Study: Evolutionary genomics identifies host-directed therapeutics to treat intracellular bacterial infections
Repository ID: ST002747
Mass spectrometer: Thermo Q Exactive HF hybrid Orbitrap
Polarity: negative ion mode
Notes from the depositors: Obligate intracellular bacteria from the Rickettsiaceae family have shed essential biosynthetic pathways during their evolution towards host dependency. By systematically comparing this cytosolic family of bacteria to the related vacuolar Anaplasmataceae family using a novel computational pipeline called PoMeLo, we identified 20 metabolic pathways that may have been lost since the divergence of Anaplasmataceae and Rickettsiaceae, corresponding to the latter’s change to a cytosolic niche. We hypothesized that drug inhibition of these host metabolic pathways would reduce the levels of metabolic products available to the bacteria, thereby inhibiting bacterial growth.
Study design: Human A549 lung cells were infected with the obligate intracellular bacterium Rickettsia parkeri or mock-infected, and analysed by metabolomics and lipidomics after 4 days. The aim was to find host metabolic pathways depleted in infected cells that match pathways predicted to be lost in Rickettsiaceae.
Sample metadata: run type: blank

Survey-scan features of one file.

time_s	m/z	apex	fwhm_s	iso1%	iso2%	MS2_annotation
556	777.5941	3.1e5	42	-	-
556	950.4344	1.7e6	6	54	-
556	301.7944	3.7e5	6	-	-
560	780.5677	4.7e5	70	56	-
562	804.4671	2.9e6	5	45	13
562	507.5149	7.2e5	5	40	8
587	878.5043	9.7e5	5	52	18
587	979.4684	8.3e5	6	43	16
588	864.4883	7.1e5	5	50	14
588	301.7933	3.7e5	3	-	-
588	902.5155	3.4e5	5	61	-
588	881.4786	9.9e6	5	45	14
588	854.4595	6.3e5	5	50	47
588	978.4657	1.5e6	5	-	-
594	832.4986	1.1e6	5	44	13
598	822.6150	7.5e5	60	-	-
601	823.6179	5.2e5	56	-	-
602	819.6410	5.6e5	52	60	-
616	911.5143	6.1e5	5	-	-
617	906.5355	3.9e5	5	-	-
617	909.5100	4.2e6	5	48	-
617	1006.4971	1.0e6	5	63	27
617	892.5201	3.1e5	4	42	-
622	860.5295	3.5e5	5	56	-
645	937.5414	1.1e6	4	52	17
645	1034.5282	3.2e5	5	59	29
646	301.7919	3.2e5	3	-	-
659	936.7009	3.6e5	47	-	-
663	895.6571	3.9e5	49	-	-
665	894.6540	5.6e5	67	-	-
669	920.7148	3.6e5	9	52	-
669	344.1355	3.3e5	32	-	-
670	474.4035	9.0e5	9	22	-
670	472.2403	4.7e5	9	-	-
671	449.3127	1.2e6	12	34	-
671	492.3623	7.7e5	12	-	-
671	337.2362	4.2e5	6	-	-
671	396.1460	4.0e5	6	-	-
671	878.6672	3.7e5	9	55	-
671	891.6805	1.1e6	8	75	-
671	934.7300	6.3e5	9	-	-
671	331.2674	4.7e5	12	-	-
671	358.9951	4.4e5	6	-	-
672	919.7124	4.6e5	9	-	-
672	819.6408	4.5e5	9	-	-
672	507.3767	4.2e5	5	28	-
672	519.4063	3.7e5	10	43	-
672	367.2441	1.1e6	113	-	-
672	378.1536	7.7e5	6	-	-
672	365.2673	4.1e5	6	27	-
672	243.9529	5.7e5	7	-	-
672	373.0105	3.8e5	8	-	-
672	379.1565	3.7e5	8	-	-
672	410.1618	3.4e5	6	-	-
672	935.7302	3.3e5	9	-	-
673	491.3597	2.2e6	11	-	-
673	933.7275	7.4e5	8	-	-
673	877.6648	5.9e5	9	-	-
677	301.7905	3.4e5	1	-	-
678	894.6536	5.1e5	12	74	-
680	301.7904	3.1e5	4	-	-
705	937.7042	4.2e5	51	-	-
706	936.7005	5.3e5	51	-	-
711	407.1873	3.2e5	61	-	-
714	508.3499	1.0e6	58	-	-
715	466.3027	3.0e5	35	-	-
716	509.3521	3.8e5	27	-	-
717	378.2761	1.5e6	153	-	-
719	377.2730	5.8e6	192	-	-
719	393.2955	4.4e5	58	-	-
720	823.6176	5.1e5	22	-	-
720	395.2657	3.1e5	35	-	-
721	1004.7787	5.7e5	14	81	-
722	598.5173	3.2e5	29	-	-
722	1001.8079	1.1e6	18	79	40
722	977.7629	3.3e5	14	-	-
723	392.2918	4.0e6	141	-	-
723	705.5542	3.5e5	19	-	-
723	626.5487	3.2e5	30	-	-
724	822.6148	8.4e5	20	-	-
724	819.6407	6.3e5	21	66	-
724	780.5677	5.0e5	20	64	-
724	301.7934	4.8e5	4	-	-
724	895.6572	3.6e5	21	-	-
724	675.3908	3.6e5	31	-	-
725	369.2408	4.7e5	56	-	-
726	391.2888	1.6e7	151	-	-
726	1136.8769	5.3e5	10	106	65
726	1133.9078	4.3e5	7	-	-
726	777.5937	3.7e5	11	-	-
726	933.7273	7.7e5	17	-	-
726	1134.9083	4.9e5	8	55	-
726	892.6828	4.8e5	17	51	-
726	708.5283	3.3e5	26	50	-
726	243.8992	4.1e5	38	-	-
728	393.1719	4.3e5	33	-	-
729	393.2849	5.9e5	41	-	-
729	1222.9120	3.2e5	9	93	56
729	681.5676	3.1e5	32	-	-
730	505.3756	4.9e6	54	-	-
730	891.6806	6.2e5	16	-	-
730	1014.8252	4.4e5	7	44	-
730	1013.8226	3.7e5	12	-	-
730	1074.8484	1.6e6	9	-	-
730	934.7298	5.7e5	14	59	-
730	1208.9190	4.5e5	14	-	-
730	1076.8203	4.5e5	15	104	-
730	653.5372	4.5e5	66	66	-
731	1073.8460	1.9e6	9	-	-
731	1075.8492	9.7e5	8	-	-
731	1118.8747	8.0e5	13	-	-
731	1059.8299	6.0e5	11	74	47
731	1120.8720	5.0e5	14	52	-
731	1210.9209	3.1e5	9	-	-
732	529.4631	7.9e6	44	-	-
732	463.3285	2.7e6	55	-	-
732	1091.8501	3.1e5	6	76	-
732	531.4696	7.9e5	42	-	-
732	679.5526	5.7e5	49	-	-
732	1103.8809	5.2e5	13	-	-
733	506.3777	1.9e6	54	-	-
733	464.3306	9.7e5	52	-	-
733	226.0540	4.7e5	26	-	-
733	1206.9498	4.4e5	9	-	-
733	1119.8701	6.9e5	14	-	-
733	519.4061	5.9e5	43	-	-
733	301.7942	3.8e5	5	-	-
734	474.4035	1.8e6	42	-	-
734	1209.9207	4.4e5	13	-	-
734	1101.8780	1.1e6	10	77	-
734	1055.8674	7.4e5	11	93	46
735	1115.8937	3.3e6	10	93	61
735	623.5741	3.6e5	37	-	-
735	1205.9485	5.7e5	8	-	-
735	507.3751	5.1e5	46	25	-
735	595.5429	3.9e5	40	42	-
736	1257.0520	3.9e5	14	56	-
736	269.2487	5.6e5	37	-	-
736	1330.0921	3.4e5	18	69	-
736	1250.9626	3.2e5	10	-	-
737	1251.9663	4.3e5	9	54	-
737	651.5218	3.8e5	57	51	-
737	1248.9993	3.7e5	5	66	-
737	527.4475	3.6e5	44	-	-
737	269.2124	3.3e5	38	-	-
738	256.2362	1.2e6	42	-	-
738	301.7909	3.5e5	2	-	-
738	530.4664	3.1e6	44	-	-
738	1247.9944	3.3e5	12	-	-
739	309.2800	3.9e5	55	-	-
739	473.4001	5.3e6	42	-	-
739	227.2013	6.0e5	45	-	-
739	378.1541	4.2e5	45	-	-
739	307.2643	3.6e5	252	-	-
740	475.4067	3.7e5	33	-	-
740	1319.0470	3.4e5	13	-	-
740	1256.0492	3.3e5	16	-	-
740	290.9689	5.1e5	28	-	-
740	1316.0732	3.5e5	13	-	-
741	1371.1379	7.3e5	20	-	-
741	1392.0892	3.1e5	14	-	-
741	241.2171	5.1e5	34	-	-
742	395.3894	3.6e5	42	-	-
742	283.2643	6.8e6	46	21	-
742	338.1976	3.1e5	28	-	-
742	405.2680	3.1e5	30	-	-
743	1317.0759	3.4e5	14	74	-
743	1320.0465	3.3e5	11	-	-
743	1435.1373	3.5e5	11	-	-
743	279.2330	1.2e6	78	-	-
743	352.2130	9.2e5	35	-	-
743	1432.1684	4.3e5	17	-	-
743	1389.1172	4.0e5	10	-	-
744	221.1543	6.6e5	44	-	-
744	1370.1348	6.4e5	18	-	-
744	1328.0881	5.2e5	17	105	-
744	233.1544	5.1e5	37	-	-
745	1430.1647	5.4e5	18	-	-
745	1434.1348	4.9e5	14	-	-
745	277.1810	4.5e5	37	-	-
745	1388.1124	4.0e5	11	-	-
745	621.4745	3.5e5	35	-	-
745	381.3739	3.2e5	39	-	-
745	1391.0887	3.2e5	14	-	-
745	1372.1393	5.0e5	19	-	-
745	267.2330	4.9e5	36	24	-
745	266.1514	4.5e5	20	-	-
746	356.1717	4.4e5	26	-	-
747	1431.1672	6.7e5	17	-	-
747	1433.1388	4.2e5	17	-	-
747	253.2173	3.1e6	443	20	-
748	293.1760	4.2e6	45	-	-	C17H25O4-
748	353.2004	8.3e5	24	-	-
748	459.3272	6.1e5	38	-	-
748	297.2434	6.9e5	38	-	-
749	301.7922	3.2e5	20	-	-
750	424.1778	4.7e5	38	-	-
750	312.1722	1.5e6	34	-	-
750	340.2032	1.0e6	33	-	-
750	397.2265	5.0e5	28	27	-
751	265.1480	2.9e6	34	-	-
751	309.1741	1.3e6	30	-	-
751	313.1645	4.5e5	18	-	-
752	279.1636	3.5e5	20	-	-
752	236.1051	7.0e5	41	-	-
753	339.1998	4.4e6	33	-	-
753	410.1619	8.3e5	41	-	-
753	367.3581	6.5e5	42	-	-
753	311.1687	8.1e6	35	-	-	C17H27O3S-
753	325.1843	7.6e6	33	22	5
753	297.1529	2.7e6	35	19	7	C16H25O3S-
753	396.1461	9.2e5	40	26	-
753	337.2056	4.3e5	21	-	-
753	350.1256	3.8e5	36	-	-
753	433.3355	4.5e6	32	28	-
753	382.1307	3.9e5	36	-	-
753	242.1760	3.8e5	33	-	-
754	310.2025	9.1e5	35	21	-
754	305.2155	3.1e5	3	-	-
755	497.1677	4.9e5	31	-	-
757	419.3200	1.4e6	40	-	-
759	287.9944	3.1e6	28	16	3
759	294.1790	8.1e5	40	-	-
759	292.1920	6.2e5	38	-	-
759	420.3230	4.2e5	27	14	-
760	288.0307	1.3e6	29	15	-
761	498.0606	5.9e5	8	30	-
761	243.9529	7.8e5	9	-	-
761	258.9007	6.5e5	7	22	-
761	595.0483	5.6e5	6	48	19
761	471.0414	4.7e5	6	38	38
762	340.9402	3.9e5	6	29	-
763	341.1089	3.4e5	4	-	-
763	436.0737	3.1e5	6	-	-
764	555.2212	3.3e5	16	31	-
764	273.9789	1.7e6	9	11	-
764	226.0903	9.2e5	2	8	-
765	373.0108	2.4e6	2	8	-
765	358.9952	1.9e6	2	9	-
765	455.0142	1.6e6	2	12	-
765	440.9984	1.4e6	1	12	-
765	291.0077	1.4e6	1	-	-
765	523.0017	1.3e6	1	15	-
765	387.0266	1.1e6	1	11	-
765	244.0647	1.1e6	2	7	-
765	358.1516	1.1e6	3	25	5
765	537.0176	1.0e6	1	17	-
765	276.9919	8.3e5	1	-	-
765	305.0232	7.9e5	1	-	-
765	508.9859	7.5e5	1	-	-
765	426.9825	7.4e5	1	7	-
765	469.0295	6.9e5	1	-	-
765	298.1301	6.9e5	3	14	-
765	605.0056	6.8e5	1	-	-
765	590.9896	6.0e5	1	-	-
765	344.9793	5.8e5	1	-	-
765	619.0210	5.4e5	1	-	-
765	344.1358	5.1e5	3	26	-
765	256.0832	4.6e5	3	-	-
765	538.9759	4.6e5	1	-	-
765	388.9850	4.3e5	1	-	-
765	470.9879	4.3e5	1	-	-
765	456.9725	4.0e5	1	-	-
765	316.1043	4.0e5	3	17	-
765	672.9931	3.3e5	1	-	-
765	552.9915	3.2e5	1	-	-
765	374.9692	3.1e5	1	-	-
